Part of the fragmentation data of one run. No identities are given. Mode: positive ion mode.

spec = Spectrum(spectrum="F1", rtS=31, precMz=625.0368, peaks={622.029: 100, 623.032: 18, 540.005: 10, 477.988: 4, 558.016: 4})

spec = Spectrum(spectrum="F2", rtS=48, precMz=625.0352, peaks={622.029: 100, 623.032: 17, 540.006: 10, 477.989: 4, 558.017: 3})

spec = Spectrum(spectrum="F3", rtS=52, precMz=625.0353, peaks={622.029: 100, 623.032: 18, 540.005: 10, 477.989: 4, 558.016: 3})

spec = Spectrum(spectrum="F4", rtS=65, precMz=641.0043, peaks={602.022: 100, 603.029: 17, 518.002: 13, 582.011: 10, 641.001: 8, 622.038: 6, 637.973: 5, 540.004: 5, 602.974: 5})

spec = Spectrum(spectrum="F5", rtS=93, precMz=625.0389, peaks={622.029: 100, 623.032: 17, 540.005: 10, 477.989: 4, 558.016: 3})

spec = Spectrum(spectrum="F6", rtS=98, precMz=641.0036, peaks={602.021: 100, 603.028: 15, 582.013: 11, 562.000: 8, 641.008: 8, 540.007: 8, 604.030: 6, 637.977: 5, 455.974: 5, 601.872: 5, 622.036: 5})

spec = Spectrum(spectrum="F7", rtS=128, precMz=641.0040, peaks={602.022: 100, 517.998: 13, 603.025: 13, 641.003: 6, 601.944: 6, 582.019: 6, 538.009: 4, 622.022: 4})

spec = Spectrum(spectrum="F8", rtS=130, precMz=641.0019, peaks={602.024: 100, 603.030: 21, 582.018: 18, 540.006: 10, 622.025: 10, 641.006: 8, 518.001: 8, 637.975: 8, 604.023: 6, 477.990: 6, 393.963: 5})

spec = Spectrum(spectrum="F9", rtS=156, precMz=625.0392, peaks={622.029: 100, 623.032: 18, 540.005: 10, 477.989: 4, 558.016: 3})

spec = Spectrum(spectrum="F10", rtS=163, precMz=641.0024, peaks={602.023: 100, 603.030: 21, 518.008: 10, 540.006: 8, 582.020: 7, 641.005: 6, 604.027: 6, 622.034: 6, 601.889: 5, 393.968: 4})

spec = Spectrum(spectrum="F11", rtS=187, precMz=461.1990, peaks={461.199: 100, 459.182: 16, 399.082: 2})

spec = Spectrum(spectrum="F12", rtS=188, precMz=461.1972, peaks={461.199: 100, 459.184: 55})

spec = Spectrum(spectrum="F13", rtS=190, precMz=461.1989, peaks={461.199: 100, 459.181: 12})

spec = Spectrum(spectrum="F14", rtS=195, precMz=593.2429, peaks={593.242: 100, 417.179: 4})

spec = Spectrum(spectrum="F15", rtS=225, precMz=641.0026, peaks={602.024: 100, 603.028: 11, 582.009: 10, 622.028: 7, 540.004: 7, 518.006: 6, 455.979: 5, 637.994: 5})

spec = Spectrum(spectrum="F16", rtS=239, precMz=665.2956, peaks={665.299: 100, 622.031: 50, 602.024: 4, 475.217: 4, 623.033: 3})

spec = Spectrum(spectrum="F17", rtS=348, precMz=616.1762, peaks={616.177: 100, 557.164: 27, 558.166: 10, 614.179: 7, 540.005: 5, 477.985: 2, 559.176: 2, 555.163: 2, 558.019: 2, 393.970: 2, 498.154: 1, 351.964: 1, 475.990: 1, 289.946: 1, 558.099: 1, 415.971: 1, 455.989: 1})

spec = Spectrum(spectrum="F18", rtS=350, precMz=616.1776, peaks={616.177: 100, 557.163: 26, 558.166: 10, 614.183: 7, 540.003: 4, 555.165: 2, 559.164: 2, 558.017: 1, 393.972: 1, 413.977: 1, 455.986: 1, 391.969: 1, 331.950: 1, 475.995: 1})

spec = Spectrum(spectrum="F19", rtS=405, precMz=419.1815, peaks={419.182: 100, 321.142: 15, 359.190: 15, 341.177: 12, 146.981: 12, 221.052: 8, 203.042: 5})

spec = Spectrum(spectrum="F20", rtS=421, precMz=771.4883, peaks={771.488: 100, 184.072: 4, 478.324: 1})

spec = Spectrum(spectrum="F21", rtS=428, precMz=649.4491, peaks={649.451: 100, 184.072: 10, 647.200: 2, 647.704: 2, 185.075: 1})

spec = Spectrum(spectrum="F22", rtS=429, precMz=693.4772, peaks={184.072: 100, 693.474: 81, 86.098: 4, 185.075: 4, 513.353: 3})

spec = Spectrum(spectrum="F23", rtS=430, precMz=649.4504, peaks={649.453: 100, 184.073: 64, 647.199: 8, 634.183: 7, 511.363: 7, 647.700: 7, 618.159: 5, 633.174: 5, 104.104: 4, 146.980: 4})

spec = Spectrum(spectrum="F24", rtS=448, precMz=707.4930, peaks={707.494: 100, 184.073: 10, 185.074: 1})

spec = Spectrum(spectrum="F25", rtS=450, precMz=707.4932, peaks={707.493: 100, 184.072: 22, 528.439: 2, 185.076: 2, 341.304: 1})

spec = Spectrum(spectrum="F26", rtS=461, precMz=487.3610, peaks={487.359: 100, 485.115: 18})

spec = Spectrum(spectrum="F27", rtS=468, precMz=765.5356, peaks={765.535: 100, 184.072: 55, 185.074: 6, 762.596: 3})

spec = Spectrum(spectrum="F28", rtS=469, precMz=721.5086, peaks={721.510: 100, 184.073: 26, 519.259: 4, 184.038: 2, 185.076: 2, 373.207: 2})

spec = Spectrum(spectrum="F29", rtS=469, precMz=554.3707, peaks={554.372: 100, 184.067: 7})

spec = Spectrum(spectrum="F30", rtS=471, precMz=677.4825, peaks={677.482: 100, 184.072: 74, 185.076: 4})

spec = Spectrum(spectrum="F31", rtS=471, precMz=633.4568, peaks={633.456: 100, 567.280: 1, 373.207: 1, 184.073: 1, 519.255: 1, 226.956: 1})

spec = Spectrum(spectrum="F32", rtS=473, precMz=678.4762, peaks={184.072: 100, 678.480: 26, 185.077: 5, 125.000: 3})

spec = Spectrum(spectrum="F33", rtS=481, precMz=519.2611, peaks={519.262: 100, 363.171: 15, 307.108: 9, 419.234: 5, 251.050: 4, 364.174: 3, 475.298: 2})

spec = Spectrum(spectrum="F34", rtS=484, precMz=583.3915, peaks={583.394: 100, 184.071: 7, 519.261: 5})

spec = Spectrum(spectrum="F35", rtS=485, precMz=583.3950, peaks={583.394: 100, 519.261: 7, 184.069: 4, 226.951: 4, 447.302: 4, 558.013: 4, 580.371: 3, 128.950: 3})

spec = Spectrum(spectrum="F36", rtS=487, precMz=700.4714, peaks={700.464: 100, 184.073: 42, 226.950: 24, 311.293: 14, 312.293: 8, 158.965: 6, 207.998: 6, 517.383: 5})

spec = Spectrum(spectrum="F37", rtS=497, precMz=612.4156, peaks={612.414: 100, 184.070: 6, 252.875: 4})

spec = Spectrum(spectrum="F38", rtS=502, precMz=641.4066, peaks={641.409: 100, 639.392: 16, 184.072: 5, 606.400: 3})

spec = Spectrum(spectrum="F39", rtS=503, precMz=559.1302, peaks={559.132: 100, 90.977: 13, 557.362: 12, 301.060: 8, 158.962: 8, 301.213: 8, 357.069: 7, 224.067: 7, 226.952: 6, 216.913: 6, 184.885: 5, 129.988: 5, 227.043: 5})

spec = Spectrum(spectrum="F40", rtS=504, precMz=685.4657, peaks={685.462: 100, 184.074: 11, 398.362: 6, 602.415: 4})

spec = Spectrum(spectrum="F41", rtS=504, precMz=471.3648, peaks={471.366: 100, 307.108: 14, 129.988: 7, 251.045: 7, 363.172: 5, 184.889: 5})

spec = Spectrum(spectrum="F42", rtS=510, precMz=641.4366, peaks={641.432: 100, 639.390: 7, 346.781: 3, 117.092: 3})

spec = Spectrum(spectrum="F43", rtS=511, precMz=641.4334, peaks={641.436: 100, 184.069: 3, 639.392: 3, 505.330: 2, 184.887: 2, 157.103: 2, 158.966: 2})

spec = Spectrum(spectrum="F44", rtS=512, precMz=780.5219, peaks={780.521: 100, 184.072: 47, 146.982: 8, 599.503: 6, 226.951: 5, 216.920: 4})

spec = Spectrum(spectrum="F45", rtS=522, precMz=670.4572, peaks={670.459: 100, 622.029: 11, 158.966: 5, 226.949: 5, 623.028: 4})

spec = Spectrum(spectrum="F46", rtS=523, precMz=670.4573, peaks={670.456: 100, 622.028: 9, 184.072: 7, 226.946: 3, 158.965: 3})

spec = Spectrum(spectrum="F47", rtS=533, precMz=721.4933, peaks={184.073: 100, 721.490: 96, 226.950: 14, 252.875: 9, 320.858: 7, 158.964: 7, 185.078: 6})

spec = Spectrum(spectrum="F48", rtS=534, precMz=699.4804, peaks={699.477: 100, 311.295: 34, 226.949: 29, 312.294: 12, 158.963: 9, 184.072: 9, 696.646: 9, 339.286: 5})

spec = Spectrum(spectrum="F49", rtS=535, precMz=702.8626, peaks={699.979: 100, 699.480: 81, 700.483: 40, 226.949: 33, 184.074: 11, 700.975: 10, 158.963: 5, 605.553: 3, 362.923: 3})

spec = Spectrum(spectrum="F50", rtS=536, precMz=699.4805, peaks={699.478: 100, 311.294: 25, 226.950: 11, 312.294: 9, 184.072: 7, 697.660: 7, 696.650: 7, 158.964: 6, 664.941: 2, 674.438: 2, 362.927: 2, 313.300: 2, 389.245: 2})

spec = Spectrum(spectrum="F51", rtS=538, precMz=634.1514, peaks={634.153: 100, 226.950: 62, 329.241: 22, 158.962: 18, 630.746: 15, 357.069: 11, 373.102: 9, 224.063: 9, 223.063: 9, 631.083: 9, 359.065: 9, 630.410: 9, 358.066: 9, 301.060: 9, 225.059: 8, 356.071: 8, 184.073: 8, 355.069: 7})

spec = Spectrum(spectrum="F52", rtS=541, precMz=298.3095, peaks={298.310: 100, 184.886: 13, 85.102: 4})

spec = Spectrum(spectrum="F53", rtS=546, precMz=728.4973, peaks={728.500: 100, 226.952: 11, 320.861: 11, 252.875: 10, 184.072: 8, 388.850: 8, 456.839: 6, 184.889: 6, 725.472: 5, 321.869: 4, 627.530: 4, 340.294: 4})

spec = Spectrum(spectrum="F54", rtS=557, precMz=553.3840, peaks={553.383: 100, 550.633: 40, 551.631: 19, 216.920: 7, 551.371: 6, 90.976: 6, 184.889: 5, 226.951: 5})

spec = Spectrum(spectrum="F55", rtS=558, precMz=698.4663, peaks={184.073: 100, 226.950: 60, 698.460: 34, 311.295: 29, 158.964: 21, 696.656: 10, 312.295: 7, 218.924: 6, 514.456: 6, 90.978: 5, 695.436: 5, 184.888: 5, 638.446: 5})

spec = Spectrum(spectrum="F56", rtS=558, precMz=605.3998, peaks={605.400: 100, 184.072: 82, 200.951: 54, 265.960: 21, 534.318: 19, 158.964: 19, 104.107: 18, 226.952: 17, 129.988: 16, 184.886: 8})

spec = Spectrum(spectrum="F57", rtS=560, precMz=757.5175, peaks={757.521: 100, 184.073: 32, 226.952: 10, 216.922: 7, 158.961: 3, 621.411: 3, 146.981: 3, 99.078: 2, 420.886: 2, 352.801: 2})

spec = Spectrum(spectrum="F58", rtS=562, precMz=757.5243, peaks={757.522: 100, 184.072: 12, 226.950: 10, 216.922: 3, 158.963: 3, 90.977: 3, 420.880: 2, 352.900: 2, 352.802: 2, 732.485: 2, 577.526: 2, 265.957: 1, 505.331: 1})

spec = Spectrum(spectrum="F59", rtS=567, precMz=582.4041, peaks={582.405: 100, 226.951: 8, 184.888: 7, 158.961: 4, 252.872: 4, 243.943: 4, 320.873: 2, 310.833: 2, 174.941: 2})

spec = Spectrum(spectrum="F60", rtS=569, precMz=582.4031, peaks={582.405: 100, 158.962: 7, 226.949: 5, 184.888: 4, 90.978: 4, 242.848: 4, 252.877: 3, 310.835: 2, 242.922: 2})

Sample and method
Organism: Mus musculus
Instrument: impact
Preparation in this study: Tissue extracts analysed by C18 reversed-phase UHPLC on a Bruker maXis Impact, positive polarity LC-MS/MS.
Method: C18 RP-UHPLC positive maXis Impact
Material: vagina
Treatment: Candida colonization
Accession: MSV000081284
